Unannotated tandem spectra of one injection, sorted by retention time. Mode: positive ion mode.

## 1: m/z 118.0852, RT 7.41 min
105.0138|6.4
118.0856|100.0

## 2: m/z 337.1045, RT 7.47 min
95.0488|8.8
106.8966|5.0
113.0601|7.2
123.1174|6.9
204.1260|7.8
221.1115|17.2
255.9471|5.0
258.8824|5.6
271.9832|10.6
274.9765|10.9
276.9773|8.4
290.9471|6.6
295.1940|8.1
313.1955|5.6
315.0405|5.6
318.1732|7.5
326.9225|5.3
337.1034|100.0

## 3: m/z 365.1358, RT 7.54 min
98.9861|9.6
111.0468|12.8
132.9836|10.0
195.1155|9.6
205.0391|9.1
208.8823|8.2
213.9383|5.0
235.0027|9.6
246.9064|8.2
248.9098|8.7
262.8869|5.5
266.8044|7.8
269.8471|7.8
290.9994|6.4
300.9222|14.2
308.8949|7.3
349.2933|24.7
365.1311|100.0

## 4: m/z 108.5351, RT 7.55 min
87.0030|100.0
97.0259|43.3
97.9848|20.0
98.0116|50.0
106.0323|51.7

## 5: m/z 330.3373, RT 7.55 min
105.0324|5.8
132.9861|6.0
149.0589|21.9
150.9029|2.8
187.0217|6.5
194.8546|5.0
206.9696|5.5
229.1478|7.3
245.9749|5.5
246.8983|4.3
248.0301|7.8
272.9668|3.8
295.0342|13.3
327.0458|5.8
328.1676|7.3
328.2615|3.8
328.3088|9.8
330.3356|100.0

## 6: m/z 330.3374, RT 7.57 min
80.9481|2.6
119.9697|2.9
149.0609|11.4
151.1357|2.6
198.0256|2.0
214.0476|2.7
222.0350|2.6
224.1245|4.3
249.0190|2.6
249.1909|2.1
268.9146|2.5
269.0079|2.3
279.9587|2.8
290.9286|2.7
296.3015|3.9
308.8919|2.8
314.8638|2.1
330.3344|100.0

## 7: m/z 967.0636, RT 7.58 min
80.0539|6.8
174.8759|4.6
184.9568|4.6
247.9228|5.3
486.7174|4.9
545.9357|5.7
650.5870|6.3
661.6607|4.9
677.9771|5.3
754.5696|6.3
789.9902|13.1
806.7796|5.5
913.9556|6.3
922.0089|100.0
922.9528|6.5
923.0181|9.1
924.0337|7.8
953.5284|12.7

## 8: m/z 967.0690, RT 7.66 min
176.0715|6.3
198.0334|7.3
238.9378|7.7
248.9275|9.0
519.0536|6.3
520.7614|6.5
548.2899|8.2
648.9781|8.7
767.6463|7.7
829.0309|7.0
876.8915|10.9
922.0046|100.0
922.1439|7.7
923.0105|24.7
924.0242|7.0
929.4604|6.8
954.8546|6.8
963.3905|6.5

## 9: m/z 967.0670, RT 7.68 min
277.9128|4.6
341.9360|4.4
365.8922|4.3
408.8124|4.0
451.0852|3.9
564.7580|4.4
565.9653|11.6
617.9802|4.4
622.8560|4.0
625.1625|5.6
678.9286|4.7
734.4408|7.5
760.4709|4.2
790.0187|4.0
889.9379|16.6
922.0055|100.0
923.0121|12.8
924.0098|9.6

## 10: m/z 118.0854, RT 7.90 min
99.0418|18.4
118.0841|100.0

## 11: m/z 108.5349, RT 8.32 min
86.0076|58.0
87.0052|100.0
93.0282|14.3
96.0118|39.5

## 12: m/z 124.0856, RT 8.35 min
83.0564|10.9
109.0278|8.8
124.0836|100.0

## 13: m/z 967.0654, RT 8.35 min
204.9868|7.3
259.0476|5.6
383.9337|5.2
420.9782|5.2
436.7622|6.2
451.9563|6.9
456.6878|5.4
478.7485|5.2
502.8264|5.8
561.0538|8.2
605.9481|6.5
677.9880|13.8
789.9811|14.2
819.7202|5.4
922.0123|100.0
923.0109|14.9
960.0806|6.2
964.5290|6.0

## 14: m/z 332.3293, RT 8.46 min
85.1020|16.6
90.9718|8.3
91.0454|23.2
137.0049|18.2
149.0610|100.0
151.0649|8.8
170.9969|18.2
189.0572|12.2
195.0941|11.6
215.8950|12.7
240.2761|31.5
241.2776|21.5
255.9123|8.3
288.9398|13.3
289.9386|6.1
301.8713|10.5
315.2128|12.2
330.3129|13.8

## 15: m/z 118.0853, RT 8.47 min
116.9732|3.7
117.0548|16.6
117.9812|3.4
118.0852|100.0
118.1292|4.6

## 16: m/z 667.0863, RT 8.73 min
140.0747|7.5
245.9437|8.5
263.9478|6.8
290.9182|7.0
378.9013|8.9
386.9005|6.6
393.9754|9.3
395.9759|6.4
457.9920|8.1
481.3995|7.7
533.5053|7.5
540.0216|8.1
621.9875|24.2
622.0321|100.0
622.2150|7.5
622.9798|9.9
623.0306|18.8
628.9990|8.3

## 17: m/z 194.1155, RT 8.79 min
109.0269|9.5
135.0164|9.9
135.0421|31.1
149.0591|16.7
150.1053|5.9
153.9786|13.1
158.0762|9.9
176.0891|13.1
188.9530|6.8
194.1184|100.0

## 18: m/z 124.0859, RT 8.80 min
84.9605|15.0
124.0865|100.0

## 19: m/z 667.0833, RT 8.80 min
82.9447|5.9
133.0854|10.2
139.1093|5.7
247.9268|8.6
282.7079|8.0
313.1973|6.1
381.0254|7.0
427.3419|7.0
464.2983|8.0
479.3608|8.2
540.0123|11.0
555.3844|7.8
622.0272|100.0
622.0828|8.2
623.0253|11.5
642.0340|7.0
663.7635|5.9
665.3750|6.3

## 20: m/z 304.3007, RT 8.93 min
80.0489|5.3
91.0525|5.3
175.0259|3.9
210.8650|8.2
212.2385|9.2
230.8156|3.6
233.1945|7.2
246.8492|5.6
246.9283|5.3
274.1217|3.9
281.0381|10.5
302.1974|4.3
302.2336|4.9
302.3116|19.7
304.3005|100.0

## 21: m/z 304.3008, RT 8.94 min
80.0494|39.2
81.0644|41.2
107.0631|62.8
111.1077|35.3
113.0563|100.0
164.9108|43.1
174.0845|41.2
223.9621|39.2
229.0748|60.8
232.9663|43.1
242.1398|43.1
243.1879|47.0
256.9446|51.0
258.1268|37.2
259.1532|41.2
262.0921|60.8
269.2735|62.8
302.2958|56.9

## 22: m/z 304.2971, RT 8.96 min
80.0481|6.2
81.0462|9.0
103.0491|4.7
107.0711|12.8
135.1127|5.0
137.0656|4.0
175.0339|4.3
205.1510|2.8
208.8055|4.0
208.8565|4.7
213.9412|4.0
225.8414|4.3
240.9106|5.0
256.8901|4.7
287.2622|3.6
302.3080|9.0
304.3000|100.0

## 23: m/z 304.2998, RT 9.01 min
80.0456|8.1
80.9485|8.7
111.1164|7.5
111.1269|6.8
113.0601|4.3
142.9428|7.1
151.1021|7.8
155.1815|8.4
181.1582|10.2
203.0563|8.4
231.1842|6.8
244.0983|4.0
266.1588|8.1
285.2398|5.6
288.8306|7.5
302.3079|10.9
304.3017|100.0

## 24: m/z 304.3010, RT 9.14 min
80.9269|9.9
172.9428|5.3
184.9256|6.0
199.1624|8.8
206.9210|8.8
215.1114|6.4
226.9590|5.7
239.8656|7.1
252.8822|9.9
267.8856|6.0
278.8813|6.0
285.2162|7.8
300.9038|5.3
302.3085|14.5
304.2992|100.0

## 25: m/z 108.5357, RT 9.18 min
77.9988|84.4
97.0279|100.0

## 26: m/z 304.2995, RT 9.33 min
84.9593|2.5
106.0770|2.6
107.0695|2.5
113.0582|7.5
128.1126|3.4
133.0989|2.4
141.0925|2.4
181.1301|2.6
189.1300|3.6
192.1649|2.4
219.9783|2.5
241.2118|2.5
250.0084|2.8
263.8204|2.6
280.8829|3.2
289.0383|2.5
302.3071|19.9
304.3015|100.0

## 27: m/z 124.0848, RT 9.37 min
116.9649|5.0
118.0345|9.3
124.0869|100.0

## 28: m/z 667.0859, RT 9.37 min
113.0619|7.1
191.9687|10.7
221.1382|6.2
331.9550|8.5
353.9472|6.2
360.7451|10.9
393.9720|9.4
433.9475|9.4
455.9895|8.7
456.9455|8.9
481.3766|11.4
482.3974|7.8
497.0493|8.7
540.0048|6.0
541.1409|6.0
622.0330|100.0
623.0636|6.9
629.4249|10.9

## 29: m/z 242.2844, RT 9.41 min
83.0755|7.9
139.0400|6.4
143.1586|9.3
143.9986|8.2
149.0995|6.4
151.1118|7.5
167.1250|7.5
169.0822|7.1
175.0809|5.0
199.9164|10.0
200.9953|15.0
224.1206|5.0
226.1769|7.5
227.0935|11.1
228.0286|7.1
242.2805|100.0

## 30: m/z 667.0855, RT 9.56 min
142.0248|6.0
151.1473|6.5
157.1106|6.0
171.0064|5.8
173.1155|6.2
292.9330|5.8
325.0142|5.3
416.9885|5.7
481.3817|12.7
482.3997|5.2
591.2733|5.2
613.7496|5.8
622.0262|100.0
623.0289|15.5
643.5887|6.2
654.6846|5.7
657.5277|6.0
664.6033|5.3

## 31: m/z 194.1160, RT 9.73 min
83.0228|7.9
99.9894|10.0
135.0467|14.0
138.0682|6.5
141.0677|10.0
170.9641|8.2
170.9842|7.9
177.1102|6.8
194.1189|100.0

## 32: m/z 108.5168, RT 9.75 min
86.0056|25.3
87.0034|100.0
95.0095|20.7
96.0068|41.4
96.0826|26.4

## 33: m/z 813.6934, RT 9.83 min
125.0000|4.4
141.0964|2.8
184.0735|100.0
185.0756|7.2
186.0768|3.8
208.0023|10.6
274.0925|3.6
339.2935|4.6
605.5437|6.0
630.5614|3.3
631.5071|4.0
631.5807|3.1
633.5049|2.5
673.6462|3.1
725.5038|3.0
770.0359|2.8
811.6620|4.3
813.6842|21.0

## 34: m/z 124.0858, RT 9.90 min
123.0409|7.1
123.0911|13.0
123.9683|4.0
124.0194|2.4
124.0377|2.6
124.0859|100.0

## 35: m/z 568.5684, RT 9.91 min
262.1922|4.0
283.2643|10.4
284.2968|30.0
285.2856|5.2
286.2760|4.1
296.1867|4.9
302.3063|9.2
310.3082|6.7
311.2955|28.4
312.3018|8.6
312.3308|17.0
328.3402|4.1
453.3719|5.2
455.3781|4.5
560.8807|4.4
566.5560|10.1
566.6287|8.5
568.5637|100.0

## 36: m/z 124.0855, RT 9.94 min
107.0561|7.5
124.0859|100.0

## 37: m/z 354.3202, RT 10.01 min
117.0725|14.2
127.0894|12.6
157.1560|10.0
161.1263|9.6
185.0100|11.1
314.3085|15.3
321.3129|12.3
322.9551|11.9
330.8432|11.5
331.3040|59.8
331.7271|11.9
332.2621|15.7
332.3008|32.6
335.2816|20.3
335.7529|10.3
349.3112|14.6
352.3540|14.6
354.3157|100.0

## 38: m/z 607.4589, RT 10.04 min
76.0765|20.9
117.0902|100.0
131.0672|11.5
175.1342|21.3
193.1351|11.9
204.1534|26.9
215.1436|32.4
233.1568|13.0
233.1758|15.8
262.1939|12.6
291.2063|13.4
590.4147|17.0
598.9463|48.2
599.4428|56.9
599.9499|20.2
604.5609|13.8
605.5569|39.9
607.4635|81.8

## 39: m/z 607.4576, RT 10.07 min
117.0871|45.3
175.1303|40.6
215.1399|10.7
233.1712|52.7
284.0262|8.3
291.2186|8.9
328.7540|8.3
342.8291|8.9
349.2538|10.3
357.7014|7.9
415.8280|10.1
416.3310|9.5
569.6862|10.1
598.9437|47.7
599.4492|28.7
599.9420|14.9
605.5516|19.8
607.4567|100.0

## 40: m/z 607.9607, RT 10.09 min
101.0961|20.5
117.0889|37.4
157.1184|13.4
175.1324|45.7
186.1164|13.8
233.1757|42.1
244.1675|15.0
291.2113|49.6
291.7196|13.8
299.7275|28.0
329.2467|20.1
349.2514|19.7
386.7882|22.4
590.9354|18.5
598.9487|100.0
599.4442|25.2
601.9404|29.9
605.5450|45.7

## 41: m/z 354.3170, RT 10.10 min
75.0257|12.4
89.0410|14.4
126.1203|10.4
131.0873|11.9
133.0842|15.4
135.0838|17.4
149.0965|10.4
240.2393|16.4
295.8717|10.4
313.3070|11.9
321.3223|24.4
324.3172|13.4
331.3010|100.0
331.3398|10.4
333.2814|10.0
335.2776|33.3
338.3403|10.4
350.3202|11.4

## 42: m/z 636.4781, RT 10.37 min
117.0902|100.0
127.0428|17.4
176.1363|34.4
233.1739|19.9
247.1864|14.1
270.7025|17.0
291.2183|17.4
300.7343|13.3
310.2952|13.3
349.2577|27.4
405.9659|14.5
504.2569|13.3
627.9760|54.3
628.4650|20.8
628.9711|27.4
633.6320|20.8
634.5521|14.5
636.4804|44.4

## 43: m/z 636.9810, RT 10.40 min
117.0893|98.0
175.1306|54.9
233.1736|66.3
267.2626|18.3
291.2186|24.8
299.7297|23.2
302.2156|26.8
320.2394|19.1
337.7581|16.7
465.7182|18.3
563.0426|16.3
619.9653|16.3
627.9594|63.4
628.4742|85.0
628.9749|23.6
630.4442|21.6
630.9435|22.8
636.9751|100.0

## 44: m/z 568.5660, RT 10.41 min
129.0922|1.6
282.2741|2.2
283.2631|6.9
284.2964|11.1
285.3002|2.1
311.2923|10.7
312.2931|2.3
312.3294|14.9
313.3463|1.4
314.3293|1.8
565.5413|1.9
565.5680|2.7
565.6214|2.2
566.4737|1.6
566.5475|3.3
566.5819|4.3
566.6387|3.3
568.5654|100.0

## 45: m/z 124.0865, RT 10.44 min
84.9574|3.6
124.0866|100.0

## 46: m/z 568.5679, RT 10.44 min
256.2611|2.4
269.7045|1.8
282.2716|2.6
283.2604|6.8
284.2968|10.3
285.2943|2.7
311.2928|13.6
312.3231|9.2
312.3651|2.1
331.3381|2.5
353.1751|2.1
469.3539|2.2
565.5533|2.9
565.6255|3.3
566.5706|6.4
566.6223|2.1
566.8013|2.0
568.5668|100.0

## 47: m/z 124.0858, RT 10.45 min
83.0616|4.1
96.0472|4.6
107.0578|5.9
124.0857|100.0

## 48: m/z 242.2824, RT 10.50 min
119.0834|68.4
140.0449|100.0
167.0241|63.2
202.1104|47.4

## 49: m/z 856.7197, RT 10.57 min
184.0724|100.0
185.0734|10.0
852.6717|2.8
854.6990|14.5
856.7099|13.2

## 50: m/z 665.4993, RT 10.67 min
117.0898|58.0
175.1317|34.7
204.1515|20.5
291.2217|14.2
299.7306|13.5
320.7389|11.5
328.7513|15.5
389.2478|13.2
595.1445|13.0
622.0422|41.0
656.9769|28.8
657.4858|24.0
657.9874|13.5
659.4652|25.2
662.3215|11.5
662.6056|12.5
663.4464|13.7
665.4976|100.0

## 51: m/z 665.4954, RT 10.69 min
81.0294|10.3
117.0898|29.1
175.1333|30.8
176.1347|8.8
186.1246|12.7
233.1207|14.4
233.1725|18.5
270.7061|9.6
279.7180|9.0
291.2125|14.2
328.7481|9.2
386.7940|9.7
482.3554|10.3
622.0317|13.3
656.9880|67.6
657.4779|22.8
657.9880|11.3
665.5021|100.0

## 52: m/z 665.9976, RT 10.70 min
117.0901|96.6
173.1179|13.7
175.1330|68.4
186.1250|13.7
204.1539|24.0
233.1723|48.3
234.1830|13.5
242.1926|23.5
244.1676|19.0
270.7100|30.9
357.7698|16.1
622.0316|30.1
656.9909|100.0
657.4845|66.8
657.9797|29.0
658.9927|14.0
659.4557|20.6
666.0029|96.1

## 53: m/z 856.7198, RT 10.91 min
184.0724|100.0
185.0739|4.8
852.6865|2.7
853.6981|4.5
854.7018|29.0
856.7125|17.2

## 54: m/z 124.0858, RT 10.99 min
123.0919|16.4
124.0354|10.0
124.0858|100.0

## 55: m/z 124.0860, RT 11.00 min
97.0317|5.7
108.0798|1.7
124.0851|100.0

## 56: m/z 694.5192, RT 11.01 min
117.0903|89.8
118.0484|8.2
146.1089|9.5
175.1360|34.4
233.1720|20.8
255.0729|8.4
270.7118|8.8
273.1849|17.0
291.2209|9.7
299.7237|11.5
331.7232|7.9
351.0153|7.7
657.4773|7.9
686.0021|45.7
686.5010|30.2
687.0096|17.0
691.5979|11.3
694.5167|100.0

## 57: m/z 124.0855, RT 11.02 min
123.0562|2.3
123.0894|17.1
123.9687|3.9
124.0365|7.7
124.0857|100.0
124.1618|1.2

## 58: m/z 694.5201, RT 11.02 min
101.0997|8.1
117.0888|76.4
175.1346|39.7
186.1248|9.2
213.1684|7.1
233.1678|28.1
242.1934|9.2
253.1978|8.6
270.7092|10.2
271.2134|13.6
291.2171|7.9
299.7254|18.3
407.3080|12.6
447.2870|8.1
686.0174|36.5
686.5131|42.6
688.9739|7.5
694.5241|100.0

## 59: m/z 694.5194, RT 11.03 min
81.0302|5.2
117.0903|45.3
118.0942|6.0
157.1023|6.3
175.1333|35.6
215.1417|7.4
233.1790|27.7
270.7073|13.5
291.2226|10.6
300.2315|5.6
357.7732|5.4
360.2439|6.9
415.8135|7.4
686.0073|30.1
686.5100|28.8
687.0155|12.2
688.4950|5.2
694.5171|100.0

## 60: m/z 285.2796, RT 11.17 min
85.0997|100.0
103.0754|48.9
121.0964|46.8
135.0125|38.3
137.0754|70.2
159.0405|48.9
171.1113|51.1
172.0497|74.5
191.1672|40.4
204.1873|53.2
265.2524|44.7
268.2717|76.6
283.2319|25.5

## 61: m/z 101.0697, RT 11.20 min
88.5158|8.2
101.0701|100.0

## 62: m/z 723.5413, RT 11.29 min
115.0726|10.1
117.0896|39.6
118.0936|11.4
133.0823|12.3
157.1269|11.2
175.1320|25.3
176.1372|22.0
184.0729|28.1
233.1716|24.4
270.7054|20.9
605.5475|25.1
685.4313|61.5
686.4208|17.6
715.0193|12.1
715.5357|25.9
720.5646|15.6
721.4971|12.1
723.5408|100.0

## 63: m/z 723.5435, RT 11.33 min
117.0913|38.3
175.1296|24.7
184.0746|8.3
233.1787|10.5
270.7091|7.4
349.2603|6.6
357.7668|5.7
385.3282|6.1
666.6034|5.7
685.4321|16.4
686.4413|8.3
715.0457|13.3
715.5348|24.6
716.0287|9.6
717.5140|6.9
718.0202|5.7
720.5934|7.2
723.5392|100.0

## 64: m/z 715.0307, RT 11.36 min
117.0892|100.0
175.1298|88.7
176.1385|28.9
233.1751|43.9
270.7110|56.9
282.2802|28.0
291.2236|28.4
299.7353|43.5
320.2424|15.9
328.7459|25.1
329.7543|24.7
384.3276|17.6
387.2915|25.1
407.2783|21.3
415.8083|18.8
603.2877|16.7
701.6176|21.8
711.5681|19.7

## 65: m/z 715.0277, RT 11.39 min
99.0760|26.9
117.0903|100.0
175.1324|64.8
176.1383|12.4
233.1716|43.6
270.7028|18.8
282.2821|18.8
291.2161|23.4
308.2997|15.3
328.7541|11.3
331.2315|13.2
339.2849|12.1
384.3301|14.2
444.8474|13.4
465.3373|14.5
701.5939|12.1
711.6321|11.8
715.0349|23.4

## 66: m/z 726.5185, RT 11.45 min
101.0963|9.4
117.0897|43.2
175.1312|33.5
233.1772|19.4
270.7083|9.7
299.7329|8.4
357.7715|7.9
685.4315|41.8
686.4391|15.1
715.0286|19.9
715.5297|26.3
717.5167|10.9
718.0129|9.4
723.5444|100.0
723.6027|23.1
724.0424|90.6
724.5490|30.6
726.5240|40.7

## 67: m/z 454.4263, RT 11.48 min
121.1031|17.1
139.1249|10.7
166.1199|9.6
184.1318|21.4
186.0175|8.5
243.1744|8.9
249.1760|8.9
268.3045|17.8
270.3120|42.4
373.1446|8.5
380.0832|9.6
391.2943|9.3
408.4165|24.2
436.4191|100.0
436.7466|9.3
437.4123|38.1
438.4349|7.8
454.4243|74.0

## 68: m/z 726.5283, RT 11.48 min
99.0796|13.9
115.0747|12.3
117.0900|20.6
175.1326|37.4
186.1236|9.8
233.1733|20.7
291.2171|9.1
685.4379|61.0
686.4370|28.8
715.0281|26.1
715.5288|33.7
716.0389|10.5
717.5070|14.1
723.0264|18.6
723.5421|100.0
724.0425|90.1
724.5288|21.1
724.6085|24.4

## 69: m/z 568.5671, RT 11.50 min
90.0671|5.2
118.0936|4.6
175.1320|4.0
282.2817|10.2
283.2655|14.7
284.2914|16.1
285.2981|4.9
299.3042|3.7
302.3123|4.3
311.2921|15.2
312.3136|10.9
327.3334|5.5
337.0924|3.7
340.3555|3.7
565.5472|7.9
565.5986|6.6
566.5651|21.8
568.5685|100.0

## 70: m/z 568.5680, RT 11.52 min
255.2207|3.3
282.2798|6.3
283.2641|14.7
284.2919|20.1
285.3042|4.1
298.3441|4.6
310.3120|9.9
311.2964|20.3
312.2964|7.8
312.3279|15.5
313.3347|7.7
429.4099|3.6
565.5544|9.1
565.5986|8.0
566.4583|5.9
566.5698|19.5
566.6220|14.1
568.5648|100.0

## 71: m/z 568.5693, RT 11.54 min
99.0843|3.0
117.0943|2.6
250.9429|2.5
282.2797|13.0
283.2664|16.4
284.2465|2.9
284.2938|20.4
285.2940|5.2
299.3179|3.1
311.2932|23.3
312.3267|6.0
313.3230|4.0
327.3352|3.7
565.5656|10.7
565.6126|7.8
566.5620|14.3
566.6215|21.0
568.5657|100.0

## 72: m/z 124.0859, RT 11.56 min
107.0626|1.5
115.9616|1.5
116.9669|1.9
124.0862|100.0

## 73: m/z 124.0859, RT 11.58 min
111.4929|4.2
111.5232|2.7
124.0856|100.0

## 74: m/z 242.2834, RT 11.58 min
201.2360|6.6
242.2843|100.0

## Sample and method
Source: Homo sapiens
Instrument: maXis
Method: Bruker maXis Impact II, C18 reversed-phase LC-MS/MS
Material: sputum
Extract: ethyl acetate and methanol
Clinical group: cystic fibrosis
Data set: Longitudinal CF Sputum Samples
Keywords: Cystic Fibrosis
MassIVE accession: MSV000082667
